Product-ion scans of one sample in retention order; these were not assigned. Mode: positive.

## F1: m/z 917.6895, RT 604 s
(88.1139,999)
(89.1169,117)
(601.5210,39)
(602.5233,78)
(603.5332,49)
(604.5388,98)
(917.6982,497)

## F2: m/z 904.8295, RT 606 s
(74.0984,35)
(75.1016,6)
(88.1139,21)
(102.1282,120)
(603.5305,11)
(624.5004,8)
(648.6379,6)
(886.8541,7)
(886.8845,10)
(887.7268,6)
(887.7793,11)
(887.8416,5)
(901.8666,6)
(901.9041,5)
(904.8235,999)

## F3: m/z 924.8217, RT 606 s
(203.1781,41)
(269.2256,39)
(270.2295,37)
(287.2364,58)
(288.2401,53)
(313.2581,65)
(314.2575,59)
(337.2743,51)
(338.2784,59)
(339.2882,73)
(340.2927,49)
(429.3726,76)
(575.5022,132)
(576.5057,367)
(577.5100,319)
(600.5073,58)
(601.5179,296)
(602.5217,773)
(603.5262,792)
(604.5378,35)
(605.5394,36)
(623.5009,56)
(624.5059,191)
(625.5126,401)
(626.5222,468)
(627.5255,530)
(649.5175,69)
(650.5219,289)
(651.5248,421)
(653.5485,32)
(889.7579,75)
(907.7663,999)
(921.8199,39)

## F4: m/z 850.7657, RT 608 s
(547.3597,6)
(547.4667,6)
(548.4767,15)
(549.4854,37)
(550.4855,52)
(551.4941,76)
(552.4958,74)
(553.5016,59)
(554.5114,25)
(555.5078,10)
(574.4870,22)
(575.4905,58)
(576.4992,100)
(577.5041,102)
(578.5123,52)
(579.5182,48)
(581.5301,6)
(602.5276,9)
(603.5314,21)
(604.5278,33)
(605.5336,28)
(633.5710,6)
(799.6003,6)
(799.6333,7)
(815.6824,12)
(815.7512,8)
(833.6706,10)
(833.7375,44)
(850.7684,999)

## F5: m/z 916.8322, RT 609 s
(59.0643,10)
(88.1138,186)
(601.5179,14)
(603.5341,45)
(605.5491,265)
(617.5159,9)
(899.7728,59)
(916.8227,999)

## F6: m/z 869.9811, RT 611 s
(88.1126,48)
(265.2712,166)
(266.2836,167)
(571.4767,976)
(572.5740,366)
(575.5049,490)
(596.4706,623)
(782.5455,999)
(782.5822,357)
(852.8142,298)
(855.7224,299)

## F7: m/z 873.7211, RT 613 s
(243.2111,51)
(261.2215,104)
(262.2257,54)
(263.2373,45)
(313.2744,83)
(314.2784,46)
(339.2896,61)
(340.2940,35)
(549.4890,58)
(550.4915,94)
(551.5062,51)
(552.5071,83)
(573.4881,374)
(574.4914,639)
(575.5031,616)
(576.5057,946)
(577.5187,513)
(578.5217,863)
(599.5029,571)
(600.5062,999)
(601.5184,118)
(602.5220,261)
(604.5376,68)
(838.7363,152)
(856.7463,814)
(870.9741,48)

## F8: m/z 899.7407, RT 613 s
(261.2216,63)
(263.2373,46)
(265.2528,31)
(337.2741,36)
(339.2895,62)
(340.2935,39)
(550.4910,43)
(575.5036,152)
(576.5068,254)
(577.5183,61)
(578.5225,81)
(597.4875,74)
(598.4915,154)
(599.5021,566)
(600.5051,784)
(601.5175,596)
(602.5200,815)
(603.5348,357)
(604.5363,514)
(625.5196,140)
(626.5225,317)
(628.5389,50)
(864.7521,164)
(882.7598,999)
(896.9010,49)

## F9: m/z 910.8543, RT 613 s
(203.1781,44)
(262.2525,89)
(264.2682,40)
(269.2269,46)
(287.2364,91)
(327.2896,51)
(337.2745,48)
(339.2907,42)
(563.5032,140)
(577.5168,154)
(587.5047,40)
(589.5187,999)
(591.5329,180)
(599.4980,32)
(601.5205,62)
(603.5316,31)
(611.5033,208)
(612.6063,168)
(613.5192,208)
(623.5009,271)
(625.5157,134)
(628.5992,36)
(630.6182,104)
(637.5175,113)
(651.5412,37)
(828.7151,81)
(892.8474,894)
(893.7571,411)

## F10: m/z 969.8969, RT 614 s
(88.1136,999)
(89.1156,102)

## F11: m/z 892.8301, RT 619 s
(59.0648,11)
(74.1005,6)
(88.1137,144)
(323.1036,11)
(549.4911,13)
(551.5057,7)
(552.5297,6)
(575.3857,9)
(575.5114,20)
(577.5229,85)
(578.5199,8)
(579.5194,13)
(593.4912,9)
(601.5383,12)
(605.5599,6)
(619.5201,14)
(827.6558,22)
(845.6576,11)
(845.6927,8)
(857.7116,17)
(857.7361,10)
(857.8770,8)
(875.7340,11)
(875.8749,11)
(892.8289,999)

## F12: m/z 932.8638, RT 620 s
(74.0977,53)
(75.1023,7)
(102.1292,214)
(914.8589,7)
(929.7644,16)
(932.8589,999)

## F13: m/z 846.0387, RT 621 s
(252.2697,49)
(546.5549,999)
(546.5869,108)
(547.4781,36)
(547.5046,36)
(548.4810,156)
(548.5751,108)
(550.4891,72)
(563.5114,182)
(574.4918,74)
(574.6000,74)
(575.5139,147)
(603.5125,75)
(758.5651,423)
(828.8214,133)

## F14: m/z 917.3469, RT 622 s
(611.8802,182)
(612.8843,957)
(613.8912,727)
(614.8967,115)
(917.3432,999)

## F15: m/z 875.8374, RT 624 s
(263.2372,67)
(264.2404,34)
(265.2529,33)
(313.2737,47)
(339.2900,36)
(552.5063,50)
(573.4886,55)
(574.4915,108)
(575.5015,674)
(576.5046,916)
(577.5164,643)
(578.5195,897)
(579.5342,42)
(580.5367,82)
(601.5173,682)
(602.5204,999)
(603.5347,87)
(604.5355,217)
(840.7527,74)
(858.7617,428)
(872.9802,51)

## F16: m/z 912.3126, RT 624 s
(591.5368,33)
(606.8474,17)
(607.8524,190)
(608.8606,218)
(609.8680,208)
(610.8721,147)
(611.8755,102)
(612.8876,62)
(613.5112,7)
(613.8902,25)
(614.6327,7)
(625.5198,10)
(894.8661,39)
(895.7632,12)
(905.7521,19)
(912.3148,999)

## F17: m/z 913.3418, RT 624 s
(264.2687,69)
(591.5341,134)
(592.5392,52)
(607.8544,79)
(608.8601,878)
(609.8658,999)
(610.8727,870)
(611.8781,544)
(612.8850,335)
(613.8895,139)
(614.6241,67)
(625.5188,32)
(894.8579,358)
(895.8638,95)

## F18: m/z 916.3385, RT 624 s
(610.8720,48)
(611.8788,478)
(612.8859,439)
(613.8925,189)
(614.8941,18)
(916.3386,999)

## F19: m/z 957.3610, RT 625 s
(59.0627,56)
(74.1005,64)
(88.1129,18)
(102.1242,6)
(601.5245,20)
(611.8807,40)
(611.9209,15)
(612.8703,50)
(613.8833,20)
(613.9038,10)
(674.4898,5)
(954.3046,19)
(957.3621,999)

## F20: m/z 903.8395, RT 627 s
(59.0639,52)
(340.2935,33)
(552.5022,31)
(553.5101,46)
(554.5118,35)
(574.4932,40)
(577.5147,73)
(578.5219,174)
(579.5266,232)
(580.5301,170)
(599.5026,34)
(600.5049,155)
(601.5131,384)
(602.5206,659)
(603.5282,886)
(604.5329,999)
(605.5427,652)
(606.5461,617)
(607.5571,126)
(608.5616,122)
(628.5394,98)
(629.5432,223)
(630.5480,228)
(868.7759,86)
(885.8680,30)
(886.7860,670)
(900.9138,35)

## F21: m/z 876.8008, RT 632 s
(265.2519,78)
(339.2896,39)
(575.5007,309)
(577.5155,999)
(578.5247,38)
(578.9052,45)
(579.0928,69)
(579.5267,251)
(603.5308,935)
(605.5358,159)
(859.7719,213)
(873.9910,56)
(876.7959,584)

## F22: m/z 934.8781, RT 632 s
(74.0986,30)
(75.1018,7)
(88.1136,16)
(102.1287,130)
(917.8967,8)
(934.8720,999)

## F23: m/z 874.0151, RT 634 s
(263.2338,43)
(263.2467,69)
(369.3524,95)
(561.4905,38)
(573.4628,76)
(574.4983,382)
(574.5316,38)
(574.5919,548)
(575.5004,621)
(576.5043,999)
(576.5412,59)
(577.5035,102)
(578.5084,148)
(591.5393,39)
(599.5054,211)
(600.4644,39)
(600.5064,666)
(600.5837,65)
(601.4944,60)
(601.5222,112)
(602.5211,214)
(758.5459,155)
(758.5873,44)
(786.6104,74)
(856.7430,445)
(856.8327,67)
(856.8505,296)

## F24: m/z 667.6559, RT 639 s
(161.1322,33)
(369.3514,775)
(370.3550,999)

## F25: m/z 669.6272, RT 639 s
(369.3517,242)
(370.3560,822)
(371.3600,999)
(372.3629,509)
(669.6299,825)

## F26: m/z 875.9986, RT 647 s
(575.5021,364)
(575.5444,60)
(576.5056,826)
(577.5179,408)
(578.5205,774)
(588.5234,47)
(601.5138,347)
(602.5189,999)
(602.6425,32)
(603.5430,68)
(604.5265,67)
(788.6066,48)
(840.7601,32)
(858.7515,98)
(858.7773,81)
(858.8639,51)

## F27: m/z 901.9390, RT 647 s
(252.2687,67)
(263.2338,42)
(289.2477,35)
(577.5166,127)
(578.5219,99)
(599.5096,45)
(600.4968,85)
(601.5204,488)
(602.5195,999)
(602.6215,851)
(603.5322,309)
(604.5371,661)
(604.6337,51)
(605.5450,77)
(622.6432,36)
(627.5341,52)
(628.5377,68)
(786.5983,106)
(883.7623,186)
(883.7906,75)
(884.7693,242)
(884.8702,337)
(901.9404,35)

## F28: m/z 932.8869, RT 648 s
(577.5084,34)
(601.5150,59)
(602.5210,200)
(603.5299,628)
(604.5344,194)
(605.5393,209)
(606.5525,47)
(607.5539,47)
(630.5508,116)
(631.5582,250)
(632.5682,401)
(633.5750,999)
(634.5831,226)
(635.5866,283)
(658.5834,41)
(659.5838,66)
(915.8242,144)

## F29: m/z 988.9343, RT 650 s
(88.1150,48)
(102.1296,103)
(580.5265,8)
(603.5550,8)
(621.4738,10)
(641.5767,8)
(643.6015,34)
(689.5949,6)
(871.7728,25)
(872.7883,10)
(873.7706,7)
(893.5248,10)
(907.5184,12)
(971.8632,28)
(971.9005,8)
(988.9201,999)

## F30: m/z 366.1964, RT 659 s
(88.1126,627)
(102.1277,34)
(201.0468,114)
(279.0930,999)
(282.1965,42)
(366.1945,222)

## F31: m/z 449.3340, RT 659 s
(59.0631,507)
(103.1294,23)
(166.0886,19)
(407.2397,61)
(414.3445,61)
(431.3812,31)
(449.3386,999)

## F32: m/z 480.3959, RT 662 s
(88.1135,723)
(89.1163,272)
(90.1202,32)
(177.0920,34)
(281.0508,32)
(417.3694,46)
(445.3723,134)
(463.3751,137)
(480.3971,999)

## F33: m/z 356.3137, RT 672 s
(88.1137,999)
(102.1283,263)
(227.1268,142)
(249.1850,84)
(260.9361,38)
(297.1517,31)
(321.2398,33)
(321.2813,33)
(339.1928,96)
(339.2287,103)
(339.2863,43)
(339.3287,52)
(356.3164,646)

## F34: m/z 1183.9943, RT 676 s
(429.3731,580)
(445.3686,254)
(503.4209,23)
(1183.9971,999)

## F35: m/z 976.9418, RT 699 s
(549.4935,35)
(563.5038,50)
(577.5186,672)
(591.5342,148)
(605.5493,298)
(675.6281,372)
(677.6442,999)
(689.6434,92)
(691.6655,41)
(703.6584,846)
(705.6738,82)

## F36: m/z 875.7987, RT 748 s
(575.5051,67)
(576.5072,149)
(577.5201,65)
(578.5222,122)
(601.5184,65)
(602.5221,155)
(603.5374,6)
(604.5361,15)
(840.7449,7)
(858.7608,32)
(875.7893,999)

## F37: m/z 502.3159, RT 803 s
(88.1133,329)
(102.1292,16)
(132.1387,14)
(229.1396,15)
(341.2725,14)
(369.3515,19)
(415.2183,12)
(467.3721,33)
(467.4088,28)
(485.2776,10)
(485.3445,39)
(502.3157,999)

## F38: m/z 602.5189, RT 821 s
(88.1134,418)
(212.1179,14)
(602.5175,999)

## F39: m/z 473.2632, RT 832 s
(59.0637,137)
(88.1136,36)
(102.1290,8)
(132.1376,7)
(378.9221,10)
(412.9386,15)
(412.9856,10)
(413.0958,6)
(413.2653,180)
(414.2671,12)
(438.9411,6)
(456.2730,8)
(473.2646,999)

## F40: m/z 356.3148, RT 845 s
(59.0629,37)
(74.0988,29)
(88.1134,960)
(102.1284,228)
(121.0647,29)
(161.0957,36)
(165.0914,30)
(227.1275,127)
(249.1860,78)
(253.1432,42)
(260.9337,31)
(293.2107,29)
(297.1547,47)
(321.2757,35)
(339.2012,129)
(339.2552,93)
(339.2930,33)
(339.3291,77)
(356.3163,999)

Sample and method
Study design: Glioblastoma stem-like cells (GSC 8-11) were transduced with lentiviral shRNA against ACADM (two hairpins) or a scrambled control to see how lipid levels change when ACADM is knocked down. Each sample was split into four replicates for lipidomics.
Run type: pooled QC
Study: Metabolomics Workbench ST000819 - GNPS - Looking for changes in lipid levels with knock out of ACADM (shACADM) (part II)
